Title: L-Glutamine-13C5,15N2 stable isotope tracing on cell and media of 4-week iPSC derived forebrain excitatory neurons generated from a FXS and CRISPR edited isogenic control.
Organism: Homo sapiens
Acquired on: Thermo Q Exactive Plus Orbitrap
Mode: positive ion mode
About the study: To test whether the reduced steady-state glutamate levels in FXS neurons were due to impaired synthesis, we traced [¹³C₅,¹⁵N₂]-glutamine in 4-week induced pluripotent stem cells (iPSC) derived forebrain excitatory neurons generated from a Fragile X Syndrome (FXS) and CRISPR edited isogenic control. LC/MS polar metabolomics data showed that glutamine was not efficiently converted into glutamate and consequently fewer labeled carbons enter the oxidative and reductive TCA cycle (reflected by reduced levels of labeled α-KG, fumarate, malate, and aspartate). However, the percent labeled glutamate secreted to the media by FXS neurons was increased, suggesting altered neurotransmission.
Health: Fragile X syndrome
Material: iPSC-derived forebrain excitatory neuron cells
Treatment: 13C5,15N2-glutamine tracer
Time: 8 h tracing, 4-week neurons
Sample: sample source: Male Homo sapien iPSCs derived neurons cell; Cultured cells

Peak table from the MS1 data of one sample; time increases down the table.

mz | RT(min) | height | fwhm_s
211.144 | 12.20 | 4.1e4 | 10
295.150 | 12.23 | 1.3e5 | 19
108.045 | 12.23 | 6.5e4 | 135
84.064 | 12.23 | 6.4e4 | 30
214.144 | 12.23 | 6.0e4 | 125
254.175 | 12.23 | 4.8e4 | 23
335.103 | 12.23 | 4.7e4 | 12
297.960 | 12.23 | 4.6e4 | 17
294.155 | 12.23 | 4.6e4 | 13
217.191 | 12.23 | 4.2e4 | 16
295.124 | 12.25 | 2.4e5 | 16
277.157 | 12.25 | 8.6e4 | 22
251.139 | 12.25 | 7.9e4 | 12
211.108 | 12.25 | 6.2e4 | 68
94.046 | 12.25 | 6.1e4 | 32
221.074 | 12.25 | 5.1e4 | 6
251.142 | 12.27 | 1.4e5 | 10
251.200 | 12.27 | 9.4e4 | 6
151.035 | 12.27 | 5.4e4 | 12
232.170 | 12.27 | 4.3e4 | 9
355.134 | 12.30 | 1.3e5 | 25
240.181 | 12.30 | 6.8e4 | 30
150.027 | 12.30 | 4.9e4 | 16
211.200 | 12.30 | 4.8e4 | 10
209.190 | 12.30 | 4.7e4 | 12
78.956 | 12.30 | 4.7e4 | 10
110.097 | 12.30 | 4.5e4 | 44
179.118 | 12.32 | 1.6e5 | 26
297.041 | 12.32 | 8.4e4 | 10
251.182 | 12.32 | 7.8e4 | 13
155.107 | 12.32 | 7.5e4 | 9
87.056 | 12.32 | 6.7e4 | 14
251.288 | 12.32 | 6.6e4 | 20
315.039 | 12.32 | 6.2e4 | 7
284.961 | 12.32 | 6.2e4 | 12
272.258 | 12.32 | 4.9e4 | 14
198.113 | 12.35 | 8.9e5 | 29
197.129 | 12.35 | 2.7e5 | 16
167.118 | 12.35 | 1.3e5 | 29
436.342 | 12.35 | 8.4e4 | 67
186.124 | 12.35 | 6.6e4 | 10
205.086 | 12.35 | 6.2e4 | 39
166.123 | 12.35 | 5.7e4 | 19
168.113 | 12.35 | 5.2e4 | 14
137.082 | 12.35 | 4.9e4 | 12
87.045 | 12.35 | 4.7e4 | 10
215.139 | 12.37 | 9.8e5 | 26
129.102 | 12.37 | 6.8e5 | 7
252.157 | 12.37 | 4.6e5 | 27
289.116 | 12.37 | 1.6e5 | 22
249.067 | 12.37 | 1.6e5 | 12
212.105 | 12.37 | 7.9e4 | 40
126.128 | 12.37 | 7.5e4 | 165
291.640 | 12.37 | 6.6e4 | 39
171.153 | 12.37 | 5.1e4 | 12
216.123 | 12.39 | 3.9e5 | 30
472.269 | 12.39 | 3.5e5 | 23
152.107 | 12.39 | 9.2e4 | 43
329.137 | 12.39 | 6.6e4 | 30
173.092 | 12.39 | 5.5e4 | 27
70.066 | 12.42 | 5.0e5 | 19
141.139 | 12.42 | 4.7e5 | 72
251.171 | 12.42 | 3.2e5 | 20
150.091 | 12.42 | 1.0e5 | 52
127.050 | 12.42 | 5.8e4 | 145
279.101 | 12.44 | 7.3e4 | 13
185.184 | 12.44 | 7.2e4 | 41
180.087 | 12.44 | 6.6e4 | 19
178.036 | 12.44 | 6.5e4 | 14
251.203 | 12.44 | 4.8e4 | 9
234.147 | 12.44 | 4.7e4 | 19
506.259 | 12.47 | 1.5e5 | 13
147.099 | 12.47 | 1.2e5 | 13
545.249 | 12.47 | 7.6e4 | 9
290.269 | 12.47 | 6.8e4 | 144
130.081 | 12.49 | 3.3e5 | 7
210.109 | 12.49 | 2.8e5 | 35
131.085 | 12.49 | 2.7e5 | 16
365.105 | 12.49 | 2.2e5 | 29
369.224 | 12.49 | 2.0e5 | 19
147.131 | 12.49 | 1.1e5 | 16
206.067 | 12.49 | 8.6e4 | 33
130.102 | 12.49 | 7.2e4 | 12
211.072 | 12.49 | 6.7e4 | 12
130.123 | 12.49 | 5.1e4 | 9
315.188 | 12.51 | 8.7e5 | 22
207.051 | 12.51 | 2.4e5 | 20
331.165 | 12.51 | 2.0e5 | 20
353.146 | 12.51 | 1.8e5 | 27
461.293 | 12.51 | 1.5e5 | 17
477.271 | 12.51 | 1.4e5 | 19
415.218 | 12.51 | 1.2e5 | 25
198.124 | 12.51 | 1.0e5 | 49
651.362 | 12.51 | 9.7e4 | 10
84.056 | 12.51 | 6.7e4 | 14
120.102 | 12.51 | 5.1e4 | 20
359.164 | 12.54 | 7.5e5 | 25
337.170 | 12.54 | 7.0e5 | 26
194.085 | 12.54 | 5.1e5 | 32
112.076 | 12.54 | 4.4e5 | 20
